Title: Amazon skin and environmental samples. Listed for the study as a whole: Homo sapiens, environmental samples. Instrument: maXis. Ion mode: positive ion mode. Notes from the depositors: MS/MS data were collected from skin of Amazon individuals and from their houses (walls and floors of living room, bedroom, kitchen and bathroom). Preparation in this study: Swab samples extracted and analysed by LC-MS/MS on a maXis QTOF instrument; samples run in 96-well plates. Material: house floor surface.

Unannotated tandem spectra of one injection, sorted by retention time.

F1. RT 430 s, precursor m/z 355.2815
87.048	10
97.060	9
99.079	7
102.053	7
109.105	11
111.083	7
121.102	7
125.130	7
127.074	7
135.116	8
137.142	10
155.108	7
177.007	7
177.123	7
196.078	8
199.167	7
204.195	8
214.254	14
220.978	10
255.151	8
283.120	8
301.260	8
322.670	9
337.268	8
340.300	7
353.197	7
353.323	9
355.281	100

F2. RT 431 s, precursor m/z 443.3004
109.104	7
125.131	11
135.081	7
135.120	10
143.082	7
147.116	9
151.111	6
161.130	6
163.146	7
165.167	7
173.130	7
185.132	9
201.166	12
213.164	9
233.153	7
247.246	7
261.176	7
265.252	9
269.158	7
381.340	9
410.350	10
424.333	7
425.312	8
426.303	12
426.332	8
427.358	7
441.323	15
443.298	100

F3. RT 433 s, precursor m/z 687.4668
125.098	15
171.102	25
189.110	17
227.127	100
228.128	12
237.222	11
245.140	12
283.255	9
397.222	39
407.327	9
415.230	85
416.239	16
463.342	16
481.352	61
482.353	19
485.333	9
497.326	13
499.360	29
634.440	17
651.445	37
652.437	14
653.450	12
669.452	29
670.451	13
672.369	9
684.445	15
685.426	23
685.465	18

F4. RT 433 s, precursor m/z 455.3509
95.086	17
105.072	11
111.113	13
125.058	10
127.104	14
137.057	10
137.131	11
143.068	31
147.115	16
189.163	23
201.161	12
207.174	27
215.144	13
225.158	12
229.159	32
233.153	22
243.176	21
249.183	12
249.190	11
281.186	12
297.216	10
393.316	15
437.340	26
438.341	12
439.307	15
453.237	35
453.326	27
455.348	100

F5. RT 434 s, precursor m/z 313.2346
76.071	9
97.064	9
97.099	10
99.079	10
106.052	10
109.103	10
111.114	9
113.062	9
123.112	16
124.122	8
139.052	8
139.153	10
141.125	8
145.106	10
153.132	11
171.048	9
197.130	10
213.117	10
225.040	10
259.244	20
267.292	9
289.165	8
295.204	9
295.238	14
295.269	16
311.212	9
311.258	19
313.235	100

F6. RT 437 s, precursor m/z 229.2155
85.102	9
89.057	10
95.084	10
98.103	9
103.074	9
104.075	8
111.083	9
111.134	10
117.090	16
124.082	9
125.098	7
126.061	9
126.980	7
127.070	9
128.114	8
135.117	9
139.113	8
153.127	16
155.096	8
167.142	14
174.156	8
187.176	8
190.122	8
191.179	9
192.181	16
219.132	9
225.085	10
229.214	100

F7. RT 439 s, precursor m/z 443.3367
136.117	5
145.122	8
165.089	5
173.097	4
177.165	5
187.144	5
191.105	6
191.179	5
203.177	7
204.175	4
247.248	4
285.183	6
287.195	4
301.180	5
317.212	6
347.316	7
365.323	5
407.328	4
409.330	4
423.324	5
425.342	8
425.376	8
426.343	7
426.381	4
427.328	5
441.281	9
441.340	11
443.334	100

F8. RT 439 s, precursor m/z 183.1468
95.082	4
105.027	24
109.878	7
123.079	56
141.052	31
155.062	23
155.838	25
156.139	80
157.139	65
165.092	31
166.082	25
180.109	24
183.146	100

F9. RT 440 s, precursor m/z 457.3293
84.092	39
95.085	61
97.100	39
105.069	49
107.083	42
109.063	56
109.102	45
119.084	57
123.118	56
135.043	81
153.053	52
173.129	50
187.148	57
191.179	55
211.204	51
213.074	42
229.218	40
233.152	38
243.138	54
271.209	39
288.266	49
342.287	49
405.344	40
411.321	57
439.330	46
441.325	71
455.285	57
455.335	100

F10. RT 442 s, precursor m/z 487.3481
103.037	12
112.075	11
133.086	12
140.158	14
147.110	12
153.124	11
165.051	11
175.148	11
181.119	12
187.145	17
189.161	11
201.124	11
221.156	22
227.060	12
245.145	11
247.244	11
257.247	11
263.280	13
391.339	24
425.336	11
468.345	11
468.403	24
469.328	45
469.405	15
470.324	15
485.112	22
485.318	32
487.355	100

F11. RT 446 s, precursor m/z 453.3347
81.032	13
85.104	13
95.085	12
99.084	14
133.098	21
135.114	18
137.136	12
145.097	17
155.101	14
165.169	13
187.152	17
199.147	16
205.156	38
219.171	15
226.136	12
229.158	26
231.174	24
233.152	21
234.151	24
257.186	12
261.191	13
271.217	13
299.193	15
325.286	21
405.343	15
435.324	21
437.338	18
453.333	100

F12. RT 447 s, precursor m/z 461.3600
109.099	39
111.084	32
118.056	31
135.117	34
153.089	100
161.133	30
167.069	36
175.147	73
185.131	36
189.093	31
189.189	31
213.129	32
221.171	30
330.257	34
383.327	40
397.343	57
401.306	32
415.355	88
416.355	38
417.342	39
441.333	45
441.371	42
443.348	68
444.352	34
445.319	36
459.310	45
459.353	70
461.357	75

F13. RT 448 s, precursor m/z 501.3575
113.060	24
117.087	36
123.119	23
125.135	25
137.058	33
142.093	24
149.133	32
154.083	32
181.090	42
199.115	22
200.156	23
202.987	23
229.123	23
263.125	22
271.128	34
275.273	26
285.280	23
293.204	24
313.273	42
321.304	26
385.242	24
411.325	35
462.327	31
473.365	26
482.391	33
497.116	24
499.307	27
499.367	100

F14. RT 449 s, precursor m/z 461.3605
101.057	30
153.093	39
159.118	29
167.107	45
169.101	35
171.102	29
171.121	34
173.099	30
182.079	52
203.117	34
221.129	30
224.152	30
229.153	29
230.157	34
257.187	37
275.292	36
311.136	35
359.291	30
400.236	31
414.296	45
425.337	85
441.330	30
443.349	73
444.348	33
445.328	35
447.392	43
459.345	86
461.357	100

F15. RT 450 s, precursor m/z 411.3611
107.047	13
121.100	14
125.103	14
127.077	12
135.118	14
139.078	14
159.118	26
177.124	13
179.190	12
195.139	14
199.057	14
199.114	14
214.166	13
239.199	18
247.173	15
263.916	15
295.245	13
353.313	21
367.329	13
378.284	14
392.257	14
393.315	22
393.345	13
394.363	16
395.323	18
409.305	16
409.334	15
411.360	100

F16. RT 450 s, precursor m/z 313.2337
76.076	6
85.100	6
97.102	6
99.116	4
109.098	5
111.115	4
112.079	6
127.113	6
127.151	4
149.131	4
161.093	5
169.031	4
199.172	5
205.202	5
209.120	4
229.123	5
235.166	6
235.243	6
240.131	6
257.228	4
271.115	6
288.162	4
294.135	4
294.212	4
295.193	4
295.228	5
297.289	6
313.234	100

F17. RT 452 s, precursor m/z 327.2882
93.072	53
111.117	99
119.087	77
135.116	77
136.121	50
139.150	58
149.129	51
155.104	58
169.113	65
172.069	49
189.164	100
209.189	55
221.182	50
230.163	56
241.162	56
247.783	54
263.280	49
272.242	54
273.246	50
273.257	54
274.264	63
291.273	70
307.165	62
307.221	52
309.279	80
311.231	49
325.248	55
325.691	60

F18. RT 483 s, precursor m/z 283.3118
81.083	27
95.101	39
97.115	42
99.134	35
109.121	38
111.098	19
111.135	33
121.123	29
127.171	31
129.112	27
135.139	41
139.136	41
143.129	24
153.152	26
163.177	31
167.170	25
177.194	21
181.189	29
191.213	22
195.208	37
199.205	22
209.228	20
213.226	21
227.243	21
247.284	100
248.292	31
265.299	94
283.310	34

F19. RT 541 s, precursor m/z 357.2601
89.055	5
95.084	4
107.068	6
118.091	5
135.118	5
139.103	2
141.160	3
175.149	5
191.834	2
230.187	4
255.274	3
285.293	3
295.248	3
300.139	3
302.220	3
316.107	3
323.213	5
335.221	4
337.336	4
338.333	3
339.332	4
342.206	3
352.723	3
353.294	2
355.154	3
355.278	34
355.371	5
357.260	100

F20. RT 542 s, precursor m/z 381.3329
101.051	18
111.111	11
122.099	15
135.116	18
147.113	16
149.126	16
152.117	14
183.175	17
196.123	17
233.077	15
237.112	8
239.193	13
240.159	10
261.255	15
265.028	11
323.191	19
325.214	11
327.171	13
334.137	9
335.283	8
341.339	12
341.735	11
360.411	7
362.199	12
363.310	23
365.236	15
379.216	9
381.334	100

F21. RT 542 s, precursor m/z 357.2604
87.040	4
171.009	2
177.115	4
190.993	2
196.204	2
203.112	2
210.119	3
213.129	3
233.034	4
255.160	2
281.078	2
281.245	3
303.224	3
304.225	2
313.184	2
337.197	3
337.826	2
338.328	3
354.114	3
355.218	2
355.281	17
355.372	8
357.261	100

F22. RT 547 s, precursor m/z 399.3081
111.086	6
131.082	6
134.041	7
136.121	6
149.131	5
150.131	6
176.114	6
179.183	6
193.189	6
196.227	8
199.072	10
201.167	6
203.179	7
215.148	6
240.153	6
247.048	6
271.240	6
287.269	11
299.167	6
319.038	6
356.362	7
379.333	6
379.376	6
381.206	6
397.251	6
397.312	8
397.378	11
399.307	100

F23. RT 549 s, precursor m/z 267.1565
76.972	7
84.012	6
87.048	7
95.092	7
101.058	10
126.068	7
165.110	9
172.094	9
173.106	6
185.884	6
186.111	32
186.790	4
187.113	7
190.126	7
194.077	8
195.134	8
208.089	7
213.129	9
214.781	4
226.005	7
249.137	6
250.151	7
251.171	6
265.131	8
267.157	100

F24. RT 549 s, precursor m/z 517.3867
118.076	7
149.061	8
159.119	7
169.161	11
171.113	8
209.131	7
232.128	7
233.115	33
234.113	8
235.042	7
235.131	7
236.144	9
241.137	8
241.196	7
242.074	8
260.212	7
261.146	7
270.311	9
297.185	7
300.292	7
395.221	8
457.827	7
514.405	11
515.294	11
515.374	25
515.477	7
515.856	8
517.387	100

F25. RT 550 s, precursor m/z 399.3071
109.098	5
113.094	5
119.035	7
137.132	6
139.071	4
161.131	5
173.096	4
205.194	3
215.181	6
249.121	6
261.246	4
275.183	5
295.262	4
309.194	4
315.299	3
327.157	6
327.272	6
343.679	4
344.218	4
351.694	5
353.269	5
377.156	6
382.379	4
397.293	4
397.328	3
397.379	27
397.445	3
399.309	100

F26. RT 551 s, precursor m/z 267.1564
85.062	9
169.119	5
172.099	32
183.148	8
186.112	33
187.117	10
191.103	8
192.132	5
205.117	7
210.047	10
211.094	7
241.150	5
249.148	10
249.193	5
265.139	6
267.157	100

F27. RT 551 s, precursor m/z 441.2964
109.065	11
133.090	12
155.094	16
173.098	12
179.180	11
215.151	15
225.166	10
231.042	11
240.240	8
265.161	10
273.254	10
318.289	9
326.284	10
357.196	9
361.379	8
403.353	12
421.345	11
422.365	10
423.319	9
423.364	18
424.334	11
424.403	12
425.403	8
438.268	9
438.511	10
439.374	28
439.509	11
441.300	100

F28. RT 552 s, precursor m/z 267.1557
87.043	9
101.059	6
101.079	3
101.105	2
101.135	4
172.096	34
186.111	27
187.114	6
207.141	8
208.095	7
214.155	5
226.106	7
248.180	8
249.147	14
249.171	8
250.179	7
253.062	2
265.148	9
267.156	100

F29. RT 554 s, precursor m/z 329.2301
87.042	8
114.053	12
149.066	12
165.092	9
211.111	4
212.164	12
232.091	8
253.169	11
258.055	7
259.075	8
267.149	10
285.174	10
293.189	8
311.217	7
312.172	12
313.213	8
324.655	5
327.247	9
327.387	8
329.229	100

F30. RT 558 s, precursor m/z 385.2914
109.098	7
153.068	7
165.161	9
189.050	9
195.078	13
197.929	4
226.124	10
231.054	16
251.209	13
252.171	6
274.155	10
322.213	11
341.218	10
368.347	3
383.273	10
383.305	10
385.292	100

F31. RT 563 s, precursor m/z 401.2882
119.080	4
230.037	5
248.996	5
256.222	6
267.140	6
278.110	6
289.159	6
299.163	5
353.183	5
368.233	5
384.232	5
384.306	6
399.251	10
399.306	100
401.286	81

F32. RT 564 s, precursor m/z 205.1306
87.041	24
101.059	26
104.992	20
118.978	20
119.976	23
123.079	30
130.082	38
135.975	22
138.975	31
145.109	22
146.059	30
162.905	27
164.069	28
178.117	26
184.097	28
188.138	20
189.143	40
205.132	100

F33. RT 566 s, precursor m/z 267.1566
87.041	5
98.056	6
101.058	5
119.087	6
166.093	4
172.100	14
174.012	2
183.097	5
186.110	29
187.111	7
194.013	3
194.074	5
197.113	8
204.233	5
207.127	7
214.121	5
219.209	6
226.119	5
236.119	6
242.114	4
249.109	6
249.141	14
250.152	6
265.077	5
265.141	3
267.156	100

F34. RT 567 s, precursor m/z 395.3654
105.069	14
107.085	16
109.098	15
117.069	12
123.116	12
133.081	13
133.099	12
135.113	15
139.150	16
145.101	36
147.113	13
159.116	20
161.132	21
173.131	15
213.077	12
213.170	17
214.173	12
261.256	14
263.178	12
322.278	12
334.229	14
351.187	12
378.165	12
378.335	13
379.308	12
393.218	26
393.405	12
395.364	100

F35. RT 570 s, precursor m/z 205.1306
87.050	27
88.043	13
101.058	32
107.041	6
130.086	45
148.096	27
158.077	21
162.114	28
162.905	28
162.999	16
177.073	19
178.123	24
188.086	14
196.129	21
205.132	100

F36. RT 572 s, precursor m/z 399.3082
130.997	5
134.104	5
158.100	5
172.098	6
176.981	5
197.049	5
199.076	4
201.007	4
299.163	3
301.212	4
335.178	5
344.155	5
353.187	4
360.246	3
379.357	5
380.314	4
381.307	3
392.333	3
393.989	2
394.984	2
397.124	2
397.290	4
397.319	3
397.366	3
399.307	100

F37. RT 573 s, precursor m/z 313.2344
101.059	4
127.115	2
151.121	3
190.068	3
201.018	2
205.123	4
211.178	1
254.097	3
256.088	4
261.223	4
268.311	3
311.182	3
311.214	3
311.305	1
313.235	100

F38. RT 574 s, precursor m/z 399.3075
137.055	2
141.130	4
161.126	2
163.004	3
165.166	3
167.042	2
172.093	3
199.066	3
203.183	2
231.135	2
233.174	3
238.118	2
254.098	3
254.858	2
255.093	3
299.156	2
300.161	2
309.319	3
333.931	2
363.271	2
379.341	3
380.319	2
381.322	2
383.305	2
385.320	3
397.302	2
397.374	2
399.308	100

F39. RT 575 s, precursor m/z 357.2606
92.058	1
165.171	3
171.103	2
184.072	3
211.181	3
214.114	1
255.208	3
265.142	2
268.116	3
277.133	2
299.132	2
301.150	1
307.228	1
317.127	3
332.214	2
338.162	1
339.238	2
354.189	1
354.728	1
355.213	4
355.244	2
355.282	15
355.406	1
357.261	100

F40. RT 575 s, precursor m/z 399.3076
112.071	2
157.139	4
163.151	3
172.098	5
194.077	3
223.085	3
236.293	4
254.097	2
299.163	4
300.168	4
305.099	3
330.239	3
339.296	3
366.195	4
368.137	2
370.196	4
379.320	3
380.174	3
380.302	3
389.762	2
396.012	2
397.192	2
397.289	10
397.322	6
397.421	2
397.735	2
399.309	100

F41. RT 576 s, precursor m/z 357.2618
95.048	3
98.070	2
109.025	2
114.090	2
134.092	2
156.994	2
182.141	3
185.126	1
199.072	2
199.142	2
209.160	2
210.110	2
233.089	2
242.151	2
258.164	1
316.137	2
318.304	1
323.189	2
325.233	3
338.334	2
339.205	2
340.249	3
353.030	2
353.393	2
355.281	25
357.262	100

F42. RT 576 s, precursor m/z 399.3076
87.044	4
101.090	4
107.072	4
110.070	4
112.081	3
148.978	4
156.129	4
159.116	3
171.137	3
197.125	4
199.071	3
231.205	4
254.091	3
256.225	3
267.156	3
271.152	3
275.266	4
299.154	3
300.161	3
315.193	3
329.232	3
365.245	4
381.315	4
396.020	3
397.259	3
397.289	5
397.328	2
399.307	100

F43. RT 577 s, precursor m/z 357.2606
129.104	2
175.031	2
189.162	2
221.003	1
237.144	2
291.150	2
303.127	2
307.051	3
311.176	3
334.153	1
337.227	2
341.192	3
350.952	2
352.739	1
354.125	1
354.211	1
355.234	2
355.280	19
355.346	2
355.384	2
355.425	1
357.261	100

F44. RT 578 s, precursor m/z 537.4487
163.108	7
178.133	5
193.159	6
210.119	6
268.285	7
283.263	6
284.327	7
299.304	6
299.349	6
306.135	5
307.162	14
309.162	5
310.180	7
310.250	6
311.219	45
312.223	8
371.154	6
449.397	6
462.493	6
489.812	9
496.315	6
534.435	8
534.609	6
534.819	6
535.319	11
535.422	11
535.512	11
537.450	100

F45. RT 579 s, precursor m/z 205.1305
87.044	36
88.071	15
88.956	13
90.977	15
101.060	20
111.081	19
130.089	15
141.090	16
144.100	16
145.965	11
161.111	14
163.095	20
177.118	16
178.117	18
179.974	20
186.117	20
202.107	12
203.154	13
205.131	100

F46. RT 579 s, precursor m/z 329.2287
133.085	9
176.090	6
179.979	7
191.037	11
191.100	11
209.114	18
226.139	7
229.127	11
269.132	9
273.139	11
280.199	7
293.168	9
295.190	7
295.231	12
297.168	9
311.221	5
314.199	10
327.207	10
327.247	12
327.284	9
327.319	7
327.362	7
329.230	100

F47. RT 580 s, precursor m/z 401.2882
122.086	7
153.122	6
158.077	6
172.090	5
181.088	8
201.080	6
206.998	5
221.192	5
255.100	5
284.247	5
289.135	6
297.130	5
299.151	6
305.290	8
345.199	7
356.955	5
370.720	7
383.273	6
399.308	100
399.409	6
401.288	85

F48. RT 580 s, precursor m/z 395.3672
81.071	10
89.057	7
91.049	7
109.102	7
125.131	9
131.091	7
133.103	13
137.134	12
145.099	16
145.130	7
158.102	9
159.117	14
172.098	9
186.131	7
187.142	7
191.181	7
195.117	8
199.152	7
213.160	11
232.128	7
241.193	7
287.204	7
377.322	11
379.301	13
379.414	9
393.217	12
393.338	7
395.367	100

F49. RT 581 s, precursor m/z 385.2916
153.196	9
167.106	13
175.102	8
207.175	11
222.118	6
249.074	7
303.158	9
322.131	6
346.231	12
381.217	2
383.203	9
383.275	10
383.322	16
383.357	15
383.436	6
385.291	100

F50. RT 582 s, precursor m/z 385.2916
170.835	2
172.105	8
190.984	8
205.114	9
252.174	5
278.163	8
279.162	7
307.190	7
315.119	6
317.169	4
319.109	6
329.098	6
343.207	7
346.352	6
349.204	2
368.454	2
371.230	7
383.203	6
383.234	5
383.281	7
383.312	5
383.655	1
385.294	100

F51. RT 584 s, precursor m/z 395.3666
85.102	21
107.087	19
109.098	20
111.115	23
131.084	17
133.086	25
134.101	20
145.095	21
147.132	18
158.961	20
161.131	17
163.141	17
171.108	17
173.129	23
193.189	23
195.122	25
209.100	27
215.183	21
239.150	21
254.103	38
255.209	32
287.265	24
377.276	17
377.325	36
379.315	41
393.212	27
393.365	18
395.366	100
